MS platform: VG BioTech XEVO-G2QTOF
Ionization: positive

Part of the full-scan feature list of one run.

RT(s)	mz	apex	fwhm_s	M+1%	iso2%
388	443.319	4.7e2	7	-	-
388	525.277	2.2e2	6	-	-
388	583.217	1.8e2	8	-	-
388	440.284	1.5e2	8	-	-
391	439.290	4.5e2	6	-	-
391	90.506	2.0e2	6	-	-
391	169.979	1.8e2	9	-	-
391	635.362	1.5e2	6	-	-
392	417.252	8.5e2	8	-	-
392	534.343	6.5e2	8	-	-
392	171.101	6.1e2	4	-	-
392	425.304	5.8e2	12	-	-
392	266.160	4.4e2	8	-	-
392	992.555	4.3e2	5	-	-
392	959.558	3.9e2	4	-	-
392	455.283	3.1e2	7	-	-
392	171.083	2.5e2	4	-	-
392	439.276	2.3e2	7	-	-
392	691.381	1.8e2	11	-	-
392	221.189	1.4e2	7	-	-
393	417.245	7.3e2	7	-	-
393	561.257	2.8e2	6	-	-
393	663.400	1.7e2	5	-	-
393	1134.041	1.3e2	15	-	-
394	546.260	1.3e2	9	-	-
394	158.960	5.1e2	24	-	-
394	509.238	5.1e2	3	-	-
394	203.175	4.5e2	5	-	-
394	449.231	3.6e2	8	-	-
394	184.985	2.0e2	13	-	-
394	992.687	1.9e2	5	-	-
395	502.277	2.8e2	3	-	-
395	516.329	2.7e2	5	-	-
395	139.987	2.1e2	7	-	-
395	295.230	1.5e2	6	-	-
396	707.370	4.3e2	3	-	-
396	110.018	2.6e2	12	-	-
396	1134.492	2.2e2	7	-	-
396	531.320	1.3e2	4	-	-
396	503.259	1.3e2	5	-	-
